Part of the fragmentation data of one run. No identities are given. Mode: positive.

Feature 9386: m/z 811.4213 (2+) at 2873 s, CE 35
>60%	736.782
25-60%	680.583 737.448
5-25%	666.242 666.941 679.928 723.041 728.120 788.542 793.706 1066.561 1164.477 1165.477 1166.506 1222.547
<5%	308.239 801.847 802.482 995.454 1065.495 1221.667 1223.595

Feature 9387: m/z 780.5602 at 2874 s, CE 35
>60%	500.513 502.454 761.880
25-60%	424.188 504.578 520.346 543.289 548.506 579.513 615.608 640.448 697.538 762.890
5-25%	503.345 518.214 555.713 568.573 611.899 634.288 680.119 722.480 763.715

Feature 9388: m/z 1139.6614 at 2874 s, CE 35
>60%	1081.578
25-60%	1121.555
<5%	1010.513 1053.598 1082.415 1111.503

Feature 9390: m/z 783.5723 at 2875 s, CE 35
>60%	502.365 520.397 521.412
25-60%	503.373 553.791 765.472
5-25%	319.250 359.235 425.103 444.395 499.446 559.315 599.517 600.640 615.690 643.987 652.463 699.606 723.211 763.610 764.273
<5%	762.218

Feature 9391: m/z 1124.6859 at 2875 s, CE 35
>60%	1066.593
25-60%	1065.569
5-25%	995.576 1105.810 1106.656
<5%	994.642 1038.621 1067.683 1096.702

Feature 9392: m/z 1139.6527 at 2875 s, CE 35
>60%	1081.545
25-60%	1121.565
<5%	1010.504 1053.537 1082.564 1111.500

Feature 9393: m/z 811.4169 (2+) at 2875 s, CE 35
>60%	736.982
25-60%	680.257
5-25%	666.205 680.984 723.004 736.331 737.919 788.486 793.583 1066.453 1164.589 1165.507 1222.483
<5%	667.041 722.371 727.610 728.431 801.794 995.649 1065.359 1166.560 1221.571

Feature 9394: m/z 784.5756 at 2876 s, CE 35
>60%	503.361 553.435 599.576
25-60%	502.249 504.590 519.056 520.674 643.650 644.814
5-25%	395.778 477.368 498.442 510.965 522.420 590.982 620.410 621.816 654.266 704.056 724.265 741.203 766.410

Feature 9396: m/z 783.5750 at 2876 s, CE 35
>60%	502.495 503.571 620.390
25-60%	520.179
5-25%	309.997 444.492 499.515 500.306 521.196 549.642 599.780 621.346 642.505 670.350 685.296 739.202 751.173 755.592 761.832 765.274 765.949
<5%	233.113

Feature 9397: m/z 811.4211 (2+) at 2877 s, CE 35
>60%	736.743
25-60%	680.544 737.492
5-25%	666.273 679.920 722.788 723.469 728.042 788.540 793.303 794.015 1066.442 1164.512 1165.556 1166.510 1222.545
<5%	667.159 681.415 802.143 994.479 995.522 1065.459

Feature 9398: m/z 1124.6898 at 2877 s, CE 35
>60%	1066.608
25-60%	1065.648
5-25%	995.558 1105.820 1106.648
<5%	994.480 1038.691 1067.729 1096.675

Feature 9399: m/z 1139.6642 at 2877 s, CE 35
>60%	1081.603
25-60%	1121.587
<5%	1010.541 1053.568 1082.537 1111.555

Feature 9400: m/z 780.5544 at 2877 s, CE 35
>60%	500.381 502.380 520.304 548.720 640.453 697.177
25-60%	529.195 618.086 642.423 674.615 762.519 763.285
5-25%	261.328 335.086 370.844 518.137 597.259 615.503 618.862 633.396 652.481 706.160

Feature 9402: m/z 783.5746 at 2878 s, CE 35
>60%	502.348 503.256
25-60%	520.310 521.611 599.386
5-25%	444.221 454.394 469.217 492.687 499.609 525.536 600.675 707.350 722.063 726.144 729.532 742.892 753.220 759.202
<5%	293.077 317.364 405.207

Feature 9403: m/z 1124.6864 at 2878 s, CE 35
>60%	1066.609
5-25%	995.588 1065.782 1106.050 1106.667
<5%	864.450 1038.566 1062.621 1067.605 1096.698

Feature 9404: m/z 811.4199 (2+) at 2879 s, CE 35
>60%	736.772
25-60%	680.220 737.464
5-25%	666.195 681.040 722.947 728.154 788.466 793.621 1065.529 1066.457 1164.516 1165.527 1166.498 1222.564
<5%	789.436 794.509 802.016 994.410 995.512 1067.574 1221.629

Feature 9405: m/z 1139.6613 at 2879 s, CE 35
>60%	1081.585
25-60%	1121.552
<5%	1010.648 1053.571 1082.667 1111.610

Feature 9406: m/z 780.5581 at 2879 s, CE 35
>60%	500.403 502.417 548.715
25-60%	499.334 503.060 518.498 621.438 732.815 737.277 766.588
5-25%	336.000 393.278 397.455 441.993 520.233 615.033 619.021 639.828 640.664 697.400 762.186 763.291

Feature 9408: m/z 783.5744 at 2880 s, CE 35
>60%	502.426 521.470
25-60%	503.308 520.437 553.889 737.186
5-25%	275.935 310.098 365.206 413.297 425.443 444.401 447.236 568.193 598.470 600.429 642.400 673.340 680.596 701.967 708.540 763.583

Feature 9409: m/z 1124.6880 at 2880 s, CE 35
>60%	1066.603
25-60%	1106.559
5-25%	995.562 1065.750
<5%	864.645 1038.560 1062.616 1067.579 1096.655

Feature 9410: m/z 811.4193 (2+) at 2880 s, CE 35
>60%	680.400 736.842
25-60%	737.539
5-25%	666.316 722.999 788.434 794.059 801.972 1066.478 1164.677 1165.569 1166.567 1222.554
<5%	308.208 681.381 727.931 728.710 793.261 994.465 995.462 1065.430 1221.640

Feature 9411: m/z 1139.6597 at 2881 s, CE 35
>60%	1081.571
25-60%	1121.532
<5%	1010.480 1053.545 1082.581 1111.575

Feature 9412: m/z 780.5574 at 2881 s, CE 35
>60%	502.334
5-25%	273.737 338.063 451.792 480.080 480.760 500.295 503.301 520.430 527.736 548.636 569.415 597.197 599.546 615.439 639.630 643.328 656.245 669.655 697.341 722.328 737.255

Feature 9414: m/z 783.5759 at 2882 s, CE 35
>60%	503.422 520.260
25-60%	502.289 521.390 561.180
5-25%	265.324 318.116 319.296 383.031 429.296 553.727 599.732 600.819 615.536 621.557 628.542 657.535 680.110 760.033 765.600
<5%	684.727

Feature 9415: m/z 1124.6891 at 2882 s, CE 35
>60%	1066.639
25-60%	1106.636
5-25%	995.558 1065.834 1067.533
<5%	1038.630 1096.675 1105.971

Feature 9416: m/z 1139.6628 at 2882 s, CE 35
>60%	1081.554
25-60%	1121.571
<5%	1010.506 1053.554 1082.571 1111.625

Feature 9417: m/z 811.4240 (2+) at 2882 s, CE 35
>60%	736.955
25-60%	680.252
5-25%	666.323 680.973 722.836 728.026 788.510 793.624 1066.449 1164.562 1165.506 1166.491 1222.601
<5%	723.681 737.982 794.550 802.058 994.545 995.607 1065.493 1223.524

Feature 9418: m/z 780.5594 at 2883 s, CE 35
>60%	500.286 502.330
25-60%	520.368 639.937 697.447 737.365 763.387
5-25%	420.161 425.303 480.512 503.488 510.963 518.271 527.220 549.138 570.390 582.409 599.443 615.860 618.178 634.723 762.381

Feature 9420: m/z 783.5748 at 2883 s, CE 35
>60%	502.389 503.347
25-60%	443.494 521.292 765.488
5-25%	317.337 435.675 497.329 501.383 520.615 563.519 571.422 574.659 642.450 685.548 728.635 762.709
<5%	519.970 671.600

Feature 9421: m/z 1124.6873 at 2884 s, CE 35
>60%	1066.606
25-60%	1065.602 1106.580
5-25%	995.582 1105.582
<5%	994.560 1038.676 1067.503 1096.597

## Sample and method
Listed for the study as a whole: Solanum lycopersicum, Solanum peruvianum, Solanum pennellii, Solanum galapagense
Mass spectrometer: LTQ-FT (Thermo Fisher Scientific)
Sample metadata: tissue: fruit; organism: Solanum peruvianum; cultivar: LA0372
Title: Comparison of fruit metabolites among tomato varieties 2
